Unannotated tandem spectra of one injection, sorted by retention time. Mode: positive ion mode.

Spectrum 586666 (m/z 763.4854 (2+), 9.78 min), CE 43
- [761.4077, 27]
- [760.5518, 17]
- [760.4796, 37]
- [326.9837, 21]
- [227.1960, 100]
- [184.0755, 33]
- [183.1687, 15]
- [177.1053, 22]
- [155.0662, 45]
- [133.0826, 83]
- [115.0539, 18]
- [111.0322, 20]
- [109.0271, 15]
- [103.0715, 17]

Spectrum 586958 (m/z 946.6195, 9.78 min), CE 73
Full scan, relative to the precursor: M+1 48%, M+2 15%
- [917.4548, 15]
- [771.3763, 9]
- [771.3281, 74]
- [460.9422, 57]
- [447.1469, 43]
- [255.2281, 50]
- [228.1881, 26]
- [227.2001, 12]
- [207.0281, 100]
- [169.0995, 45]
- [146.0684, 63]
- [137.0565, 75]

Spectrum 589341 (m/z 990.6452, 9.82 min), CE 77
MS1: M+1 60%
- [393.0815, 75]
- [295.1041, 48]
- [283.2556, 64]
- [204.0998, 40]
- [192.0125, 46]
- [184.0766, 51]
- [163.0129, 38]
- [124.9988, 72]
- [121.0624, 70]
- [110.0473, 35]
- [109.0784, 66]
- [109.0416, 44]
- [105.1109, 100]
- [104.0452, 44]

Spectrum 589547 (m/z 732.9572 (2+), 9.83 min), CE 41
- [731.4452, 15]
- [731.3635, 7]
- [607.2669, 7]
- [404.1996, 7]
- [256.2292, 34]
- [255.2273, 100]
- [227.1967, 50]
- [177.1070, 11]
- [175.0947, 6]
- [139.0734, 6]
- [136.0742, 14]
- [133.0852, 38]
- [117.0921, 9]
- [111.0434, 7]

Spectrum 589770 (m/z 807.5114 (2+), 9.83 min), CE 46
- [805.5093, 27]
- [804.5693, 8]
- [804.5072, 47]
- [373.1883, 8]
- [341.3195, 12]
- [284.2585, 11]
- [255.2304, 8]
- [228.1770, 8]
- [227.1965, 31]
- [177.1127, 13]
- [133.0829, 44]
- [131.0689, 10]
- [105.1015, 12]
- [104.1054, 100]

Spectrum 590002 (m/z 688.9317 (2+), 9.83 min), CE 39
- [687.4137, 12]
- [613.2552, 17]
- [369.1770, 31]
- [327.1283, 10]
- [291.1869, 12]
- [256.2312, 38]
- [255.2265, 68]
- [227.1977, 100]
- [177.1070, 14]
- [137.0579, 11]
- [135.0880, 11]
- [133.0842, 29]
- [111.0402, 13]
- [104.1053, 12]

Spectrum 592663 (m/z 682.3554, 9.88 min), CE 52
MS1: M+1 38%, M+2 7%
- [611.3669, 15]
- [581.2322, 16]
- [525.1742, 83]
- [469.1078, 36]
- [468.9547, 15]
- [393.0783, 68]
- [337.0161, 100]
- [283.1017, 20]
- [255.2228, 18]
- [239.0409, 42]
- [227.2002, 19]
- [227.0403, 18]
- [189.1575, 20]
- [147.1130, 32]

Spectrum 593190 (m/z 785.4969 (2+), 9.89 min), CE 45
- [782.5131, 19]
- [311.2899, 29]
- [309.2788, 28]
- [284.2621, 20]
- [283.2592, 49]
- [255.2242, 24]
- [255.1949, 20]
- [227.1969, 62]
- [177.1104, 18]
- [137.0549, 31]
- [133.0837, 100]
- [113.0564, 19]
- [112.0456, 51]
- [107.0472, 21]

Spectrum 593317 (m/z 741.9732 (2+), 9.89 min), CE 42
- [312.2903, 5]
- [309.2738, 5]
- [287.1451, 6]
- [283.2591, 6]
- [227.1970, 100]
- [195.0722, 6]
- [177.1078, 10]
- [175.0925, 5]
- [137.0581, 5]
- [133.0843, 53]
- [131.0681, 8]
- [126.0637, 5]
- [119.0478, 5]
- [113.0566, 5]

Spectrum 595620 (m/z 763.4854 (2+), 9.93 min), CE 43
- [761.4836, 29]
- [760.4788, 100]
- [467.2224, 44]
- [316.1291, 22]
- [284.2607, 58]
- [283.2548, 43]
- [255.2449, 25]
- [227.2014, 57]
- [223.2064, 21]
- [209.1129, 31]
- [202.1018, 35]
- [177.1112, 23]
- [133.0839, 90]
- [131.0688, 22]

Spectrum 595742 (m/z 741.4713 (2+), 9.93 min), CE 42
- [738.9243, 23]
- [332.1724, 21]
- [312.2946, 25]
- [311.2875, 28]
- [309.2705, 100]
- [284.2618, 23]
- [283.2580, 49]
- [255.2247, 56]
- [227.1978, 90]
- [177.1085, 35]
- [133.0844, 94]
- [113.5594, 25]
- [111.0413, 23]
- [102.1199, 21]

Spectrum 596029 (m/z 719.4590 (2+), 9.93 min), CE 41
- [717.4704, 11]
- [716.4507, 53]
- [660.2783, 73]
- [660.1828, 10]
- [659.2794, 100]
- [330.1619, 9]
- [287.1423, 16]
- [284.2728, 11]
- [283.2673, 13]
- [283.1665, 9]
- [255.2267, 39]
- [227.1965, 76]
- [157.0970, 9]
- [133.0844, 51]

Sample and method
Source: Homo sapiens
Acquired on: Agilent 6550 QTOF
Material: follicular fluid
Method: RPLC positive mode
Run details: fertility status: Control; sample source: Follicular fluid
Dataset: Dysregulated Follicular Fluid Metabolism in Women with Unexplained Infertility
